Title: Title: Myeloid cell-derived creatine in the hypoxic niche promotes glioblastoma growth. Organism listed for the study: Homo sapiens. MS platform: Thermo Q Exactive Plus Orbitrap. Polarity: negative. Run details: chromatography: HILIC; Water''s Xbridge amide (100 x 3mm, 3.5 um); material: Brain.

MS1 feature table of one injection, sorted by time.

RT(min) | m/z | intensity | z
5.52 | 251.059 | 2.3e5 | -
5.52 | 405.225 | 2.0e5 | -
5.52 | 368.157 | 1.8e5 | -
5.52 | 109.066 | 1.2e5 | -
5.55 | 140.010 | 9.1e5 | -
5.55 | 234.044 | 8.0e5 | -
5.55 | 126.002 | 6.7e5 | -
5.55 | 411.239 | 4.4e5 | -
5.55 | 251.019 | 4.4e5 | -
5.55 | 240.082 | 3.2e5 | -
5.55 | 168.067 | 2.0e5 | -
5.55 | 219.124 | 1.5e5 | -
5.55 | 303.049 | 1.1e5 | -
5.55 | 277.156 | 8.9e4 | -
5.58 | 88.040 | 2.2e6 | -
5.58 | 480.310 | 6.3e5 | 1
5.58 | 243.171 | 6.0e5 | -
5.58 | 500.278 | 4.9e5 | -
5.58 | 169.087 | 3.3e5 | -
5.58 | 622.258 | 2.1e5 | -
5.58 | 409.092 | 1.5e5 | -
5.58 | 665.309 | 1.4e5 | -
5.58 | 269.249 | 1.2e5 | -
5.58 | 260.068 | 6.3e4 | -
5.58 | 211.997 | 6.2e4 | -
5.62 | 112.985 | 2.5e6 | -
5.62 | 128.960 | 1.9e5 | -
5.62 | 478.294 | 1.5e5 | -
5.62 | 119.030 | 1.5e5 | -
5.62 | 253.016 | 1.4e5 | -
5.62 | 263.140 | 9.9e4 | -
5.62 | 134.943 | 9.5e4 | -
5.65 | 452.278 | 8.1e5 | 1
5.65 | 476.278 | 3.5e5 | -
5.65 | 155.874 | 1.9e5 | -
5.65 | 656.323 | 1.7e5 | -
5.65 | 332.150 | 1.4e5 | -
5.65 | 262.093 | 1.3e5 | -
5.65 | 97.004 | 1.1e5 | -
5.65 | 69.009 | 9.3e4 | -
5.65 | 165.056 | 7.9e4 | -
5.68 | 215.042 | 8.6e5 | -
5.68 | 238.085 | 8.0e5 | 1
5.68 | 160.911 | 3.9e5 | -
5.68 | 60.018 | 2.0e5 | -
5.68 | 182.023 | 1.7e5 | -
5.68 | 300.067 | 1.4e5 | -
5.68 | 298.070 | 1.2e5 | -
5.68 | 199.047 | 1.1e5 | -
5.68 | 93.009 | 1.0e5 | -
5.68 | 190.949 | 9.6e4 | -
5.68 | 346.178 | 7.1e4 | -
5.72 | 112.986 | 3.1e6 | 1
5.72 | 184.986 | 1.5e6 | -
5.72 | 155.012 | 8.7e5 | -
5.72 | 183.016 | 7.1e5 | 1
5.72 | 192.067 | 5.6e5 | -
5.72 | 186.983 | 4.9e5 | -
5.72 | 220.028 | 4.3e5 | -
5.72 | 157.009 | 2.4e5 | -
5.72 | 238.049 | 2.3e5 | -
5.72 | 103.004 | 2.0e5 | -
5.72 | 164.002 | 1.5e5 | -
5.72 | 119.039 | 1.5e5 | -
5.72 | 188.002 | 1.5e5 | -
5.72 | 255.028 | 1.2e5 | -
5.72 | 212.093 | 1.2e5 | -
5.72 | 171.030 | 1.1e5 | -
5.72 | 228.036 | 1.0e5 | -
5.72 | 226.020 | 7.6e4 | -
5.72 | 370.232 | 7.2e4 | -
5.75 | 167.046 | 4.3e5 | -
5.75 | 179.071 | 3.2e5 | -
5.75 | 203.093 | 2.6e5 | -
5.75 | 265.041 | 2.5e5 | -
5.75 | 180.034 | 1.9e5 | -
5.75 | 133.992 | 1.8e5 | -
5.75 | 244.046 | 1.8e5 | -
5.75 | 200.005 | 1.7e5 | -
5.75 | 652.328 | 1.6e5 | -
5.75 | 199.019 | 1.6e5 | -
5.75 | 271.075 | 1.2e5 | -
5.75 | 254.044 | 1.2e5 | -
5.75 | 352.161 | 1.2e5 | -
5.75 | 152.012 | 1.0e5 | -
5.75 | 139.051 | 9.8e4 | -
5.75 | 128.012 | 9.7e4 | -
5.75 | 405.205 | 9.4e4 | -
5.75 | 261.134 | 9.4e4 | -
5.75 | 288.109 | 7.7e4 | -
5.78 | 182.093 | 1.2e6 | 1
5.78 | 263.044 | 7.6e5 | -
5.78 | 226.083 | 5.3e5 | 1
5.78 | 166.975 | 2.5e5 | -
5.78 | 286.912 | 2.0e5 | -
5.78 | 299.119 | 1.8e5 | -
5.78 | 245.081 | 1.6e5 | -
5.78 | 162.067 | 1.2e5 | -
5.78 | 178.018 | 9.3e4 | -
5.78 | 242.061 | 9.1e4 | -
5.78 | 225.186 | 8.9e4 | -
5.78 | 119.054 | 7.9e4 | -
5.78 | 314.980 | 5.9e4 | -
5.81 | 99.045 | 1.5e6 | 1
5.81 | 246.062 | 5.6e5 | -
5.81 | 212.835 | 1.7e5 | -
5.81 | 126.020 | 1.3e5 | -
5.81 | 173.082 | 1.3e5 | -
5.81 | 119.046 | 1.0e5 | -
5.81 | 205.035 | 1.0e5 | -
5.81 | 407.207 | 9.9e4 | -
5.81 | 188.023 | 9.5e4 | -
5.81 | 199.098 | 7.9e4 | -
5.81 | 178.843 | 6.8e4 | -
5.85 | 154.051 | 6.2e5 | -
5.85 | 197.022 | 4.8e5 | -
5.85 | 213.015 | 4.3e5 | -
5.85 | 409.224 | 2.2e5 | -
5.85 | 661.278 | 2.0e5 | -
5.85 | 540.273 | 1.9e5 | -
5.85 | 196.025 | 1.8e5 | -
5.85 | 149.028 | 1.7e5 | -
5.85 | 189.113 | 1.5e5 | -
5.85 | 187.061 | 1.5e5 | -
5.85 | 282.075 | 1.3e5 | -
5.85 | 202.072 | 1.2e5 | -
5.85 | 229.029 | 1.2e5 | -
5.85 | 130.015 | 9.7e4 | -
5.85 | 135.082 | 9.4e4 | -
5.85 | 312.086 | 8.7e4 | -
5.85 | 192.967 | 8.6e4 | -
5.85 | 201.055 | 8.1e4 | -
5.88 | 165.019 | 2.2e6 | -
5.88 | 158.046 | 4.2e5 | -
5.88 | 198.041 | 3.9e5 | -
5.88 | 198.077 | 3.0e5 | -
5.88 | 167.012 | 2.1e5 | -
5.88 | 171.007 | 1.5e5 | -
5.88 | 637.278 | 9.8e4 | -
5.88 | 387.214 | 9.4e4 | -
5.91 | 112.052 | 3.1e6 | -
5.91 | 237.062 | 2.7e5 | -
5.91 | 205.108 | 1.6e5 | -
5.91 | 217.108 | 1.3e5 | -
5.91 | 289.083 | 1.2e5 | -
5.91 | 189.077 | 1.0e5 | -
5.91 | 348.131 | 1.0e5 | -
5.91 | 334.151 | 9.7e4 | -
5.91 | 275.036 | 8.3e4 | -
5.91 | 254.221 | 7.9e4 | -
5.94 | 184.000 | 8.2e5 | -
5.94 | 159.103 | 3.7e5 | -
5.94 | 226.012 | 3.3e5 | -
5.94 | 242.067 | 2.6e5 | -
5.94 | 119.030 | 1.6e5 | -
5.94 | 173.072 | 1.6e5 | -
5.94 | 208.074 | 1.4e5 | -
5.94 | 209.045 | 1.3e5 | -
5.94 | 350.146 | 1.2e5 | -
5.94 | 287.125 | 1.1e5 | -
5.94 | 235.055 | 9.6e4 | -
5.94 | 253.057 | 7.6e4 | -
5.98 | 112.004 | 3.9e5 | -
5.98 | 287.055 | 3.8e5 | -
5.98 | 201.035 | 2.9e5 | -
5.98 | 256.041 | 2.7e5 | -
5.98 | 140.108 | 1.9e5 | -
5.98 | 235.046 | 1.4e5 | -
5.98 | 219.051 | 1.2e5 | -
5.98 | 234.077 | 1.1e5 | -
5.98 | 258.038 | 1.1e5 | -
5.98 | 243.045 | 1.1e5 | -
5.98 | 122.097 | 7.6e4 | -
5.98 | 306.252 | 6.5e4 | -
6.01 | 213.077 | 5.1e5 | -
6.01 | 297.122 | 4.9e5 | -
6.01 | 184.061 | 4.7e5 | -
6.01 | 279.004 | 2.5e5 | -
6.01 | 167.021 | 2.2e5 | -
6.01 | 233.059 | 2.0e5 | -
6.01 | 166.993 | 2.0e5 | -
6.01 | 102.020 | 1.8e5 | -
6.01 | 209.026 | 1.7e5 | -
6.01 | 268.059 | 1.3e5 | -
6.01 | 215.093 | 9.4e4 | -
6.04 | 112.986 | 3.3e6 | -
6.04 | 117.056 | 3.1e6 | -
6.04 | 126.056 | 9.9e5 | -
6.04 | 168.007 | 6.7e5 | -
6.04 | 159.066 | 5.6e5 | -
6.04 | 283.059 | 4.0e5 | -
6.04 | 171.052 | 3.8e5 | -
6.04 | 161.082 | 3.8e5 | -
6.04 | 124.971 | 3.7e5 | -
6.04 | 166.023 | 2.6e5 | -
6.04 | 125.024 | 1.6e5 | -
6.04 | 412.243 | 1.4e5 | -
6.04 | 62.021 | 1.3e5 | -
6.04 | 380.196 | 1.1e5 | -
6.04 | 288.909 | 1.1e5 | -
6.04 | 228.009 | 1.1e5 | -
6.04 | 243.124 | 1.1e5 | -
6.07 | 172.098 | 3.0e6 | 1
6.07 | 112.052 | 3.0e6 | -
6.07 | 169.027 | 2.9e6 | 1
6.07 | 88.040 | 2.9e6 | -
6.07 | 85.029 | 1.5e6 | -
6.07 | 83.025 | 9.4e5 | -
6.07 | 198.017 | 2.8e5 | -
6.07 | 178.051 | 2.3e5 | -
6.07 | 123.020 | 2.0e5 | -
6.07 | 123.979 | 2.0e5 | -
6.07 | 169.877 | 2.0e5 | -
6.07 | 194.046 | 1.7e5 | -
6.07 | 157.014 | 1.7e5 | -
6.07 | 289.052 | 1.7e5 | -
6.07 | 200.129 | 1.4e5 | -
6.07 | 212.057 | 1.0e5 | -
6.11 | 143.035 | 2.8e6 | 1
6.11 | 97.029 | 1.2e6 | -
6.11 | 133.051 | 1.2e6 | -
6.11 | 131.071 | 9.5e5 | -
6.11 | 226.049 | 6.5e5 | -
6.11 | 207.029 | 5.1e5 | -
6.11 | 213.054 | 4.4e5 | -
6.11 | 220.098 | 3.8e5 | -
6.11 | 256.032 | 3.6e5 | -
6.11 | 248.023 | 3.5e5 | -
6.11 | 200.050 | 3.2e5 | -
6.11 | 277.007 | 3.0e5 | -
6.11 | 240.064 | 2.9e5 | -
6.11 | 116.928 | 1.9e5 | -
6.11 | 244.040 | 1.6e5 | -
6.11 | 228.088 | 1.6e5 | -
6.11 | 182.082 | 1.5e5 | -
6.11 | 209.934 | 1.5e5 | -
6.11 | 190.072 | 1.5e5 | -
6.11 | 353.198 | 1.5e5 | -
6.11 | 261.128 | 1.3e5 | -
6.11 | 295.228 | 1.3e5 | -
6.11 | 231.073 | 1.2e5 | -
6.11 | 293.054 | 1.1e5 | -
6.11 | 275.071 | 1.1e5 | -
6.11 | 385.224 | 9.8e4 | -
6.11 | 112.017 | 9.6e4 | -
6.11 | 247.039 | 8.2e4 | -
6.14 | 158.082 | 1.8e6 | 1
6.14 | 173.004 | 1.3e6 | -
6.14 | 130.957 | 7.7e5 | -
6.14 | 280.119 | 6.6e5 | 1
6.14 | 241.030 | 5.9e5 | -
6.14 | 189.034 | 5.8e5 | 1
6.14 | 212.006 | 5.7e5 | -
6.14 | 175.001 | 5.2e5 | -
6.14 | 224.069 | 4.7e5 | -
6.14 | 196.029 | 3.6e5 | -
6.14 | 202.987 | 3.4e5 | -
6.14 | 167.877 | 3.3e5 | -
6.14 | 281.089 | 3.1e5 | -
6.14 | 172.958 | 2.8e5 | -
6.14 | 200.093 | 2.6e5 | -
6.14 | 293.151 | 2.5e5 | -
6.14 | 265.148 | 2.4e5 | -
6.14 | 226.066 | 2.3e5 | -
6.14 | 330.135 | 2.2e5 | -
6.14 | 156.067 | 1.8e5 | -
6.14 | 152.035 | 1.7e5 | -
6.14 | 225.004 | 1.6e5 | -
6.14 | 172.007 | 1.6e5 | -
6.14 | 215.050 | 1.5e5 | -
6.14 | 265.132 | 1.5e5 | -
6.14 | 341.111 | 1.4e5 | -
6.14 | 175.061 | 1.3e5 | -
6.14 | 285.056 | 1.2e5 | -
6.14 | 258.099 | 1.2e5 | -
6.14 | 127.059 | 9.5e4 | -
6.14 | 311.062 | 8.3e4 | -
6.14 | 69.009 | 8.1e4 | -
6.17 | 202.054 | 2.2e6 | 1
6.17 | 137.036 | 2.0e6 | -
6.17 | 229.156 | 1.2e6 | 1
6.17 | 246.135 | 1.2e6 | -
6.17 | 244.083 | 8.2e5 | -
6.17 | 170.046 | 7.3e5 | -
6.17 | 387.239 | 6.7e5 | 1
6.17 | 137.024 | 6.2e5 | -
6.17 | 175.025 | 3.8e5 | -
6.17 | 252.055 | 3.6e5 | -
6.17 | 225.088 | 3.4e5 | -
6.17 | 156.001 | 3.3e5 | -
6.17 | 132.954 | 3.0e5 | -
6.17 | 249.062 | 2.5e5 | -
6.17 | 224.056 | 2.4e5 | -
6.17 | 84.009 | 2.2e5 | -
6.17 | 228.046 | 1.8e5 | -
6.17 | 141.056 | 1.8e5 | -
6.17 | 192.967 | 1.5e5 | -
6.17 | 151.055 | 1.4e5 | -
6.17 | 194.049 | 1.3e5 | -
6.17 | 173.009 | 1.3e5 | -
6.17 | 315.181 | 1.2e5 | -
6.17 | 176.843 | 1.1e5 | -
6.17 | 242.983 | 1.1e5 | -
6.17 | 236.033 | 7.5e4 | -
6.20 | 127.017 | 1.4e6 | -
6.20 | 168.078 | 9.0e5 | -
6.20 | 191.073 | 8.2e5 | -
6.20 | 129.014 | 5.5e5 | -
6.20 | 300.193 | 5.4e5 | -
6.20 | 212.068 | 4.8e5 | -
6.20 | 216.088 | 4.3e5 | -
6.20 | 94.981 | 3.2e5 | -
6.20 | 285.038 | 3.1e5 | -
6.20 | 177.077 | 3.0e5 | -
6.20 | 156.998 | 2.4e5 | -
6.20 | 190.970 | 2.3e5 | -
6.20 | 257.176 | 2.2e5 | -
6.20 | 159.030 | 2.1e5 | -
6.20 | 336.170 | 2.0e5 | -
6.20 | 170.004 | 2.0e5 | -
6.20 | 214.072 | 2.0e5 | -
6.20 | 173.012 | 1.9e5 | -
6.20 | 190.077 | 1.7e5 | -
6.20 | 188.951 | 1.4e5 | -
6.20 | 225.077 | 1.3e5 | -
6.20 | 284.090 | 1.3e5 | -
6.20 | 314.209 | 1.2e5 | -
6.20 | 319.228 | 1.1e5 | -
6.20 | 118.931 | 9.6e4 | -
6.20 | 218.093 | 9.0e4 | -
6.20 | 180.038 | 8.5e4 | -
6.20 | 137.996 | 8.0e4 | -
6.24 | 140.986 | 8.2e5 | -
6.24 | 137.046 | 7.7e5 | -
6.24 | 164.996 | 5.0e5 | -
6.24 | 208.038 | 2.2e5 | -
6.24 | 344.219 | 2.0e5 | -
6.24 | 119.039 | 1.9e5 | -
6.24 | 172.065 | 1.4e5 | -
6.24 | 208.061 | 1.4e5 | -
6.24 | 180.042 | 1.3e5 | -
6.24 | 302.088 | 1.3e5 | -
6.24 | 361.162 | 1.3e5 | -
6.24 | 184.025 | 1.2e5 | -
6.24 | 192.088 | 1.1e5 | -
6.24 | 210.035 | 9.3e4 | -
6.24 | 149.061 | 8.8e4 | -
6.24 | 221.801 | 8.5e4 | -
6.24 | 199.098 | 8.2e4 | -
6.24 | 280.059 | 8.1e4 | -
6.24 | 168.067 | 7.3e4 | -
6.27 | 128.072 | 2.5e6 | 1
6.27 | 123.902 | 2.5e6 | -
6.27 | 190.054 | 1.4e6 | -
6.27 | 171.043 | 1.2e6 | -
6.27 | 134.047 | 1.1e6 | -
6.27 | 181.051 | 4.9e5 | -
6.27 | 173.040 | 4.0e5 | -
6.27 | 174.023 | 3.8e5 | -
6.27 | 317.066 | 2.4e5 | -
6.27 | 197.045 | 2.0e5 | -
6.27 | 249.054 | 2.0e5 | -
6.27 | 425.218 | 1.6e5 | -
6.27 | 255.048 | 1.5e5 | -
6.27 | 140.996 | 1.2e5 | -
6.27 | 110.001 | 8.6e4 | -
6.30 | 232.119 | 8.4e5 | -
6.30 | 237.091 | 7.3e5 | -
6.30 | 336.130 | 4.8e5 | -
6.30 | 147.066 | 4.5e5 | -
6.30 | 170.024 | 2.4e5 | -
6.30 | 268.049 | 2.1e5 | -
6.30 | 117.075 | 1.7e5 | -
6.30 | 185.045 | 1.6e5 | -
6.30 | 574.280 | 1.2e5 | -
6.30 | 132.067 | 1.1e5 | -
6.30 | 336.094 | 1.1e5 | -
6.30 | 314.980 | 8.1e4 | -
6.30 | 217.011 | 7.5e4 | -
6.33 | 176.039 | 2.1e6 | -
6.33 | 228.051 | 1.6e6 | 1
6.33 | 166.051 | 5.4e5 | -
6.33 | 127.040 | 5.3e5 | -
6.33 | 114.020 | 4.6e5 | -
6.33 | 224.023 | 2.3e5 | -
6.33 | 165.022 | 1.9e5 | -
6.33 | 287.035 | 1.6e5 | -
6.33 | 259.095 | 1.3e5 | -
6.33 | 305.240 | 1.2e5 | -
6.33 | 473.219 | 1.2e5 | -
6.33 | 89.044 | 1.2e5 | -
6.33 | 131.046 | 1.1e5 | -
6.33 | 190.949 | 1.1e5 | -
6.33 | 157.006 | 1.1e5 | -
6.33 | 320.099 | 8.8e4 | -
6.37 | 163.061 | 2.5e6 | 1
6.37 | 71.014 | 2.2e6 | -
6.37 | 157.994 | 5.7e5 | -
6.37 | 302.066 | 1.1e5 | -
6.37 | 214.036 | 9.9e4 | -
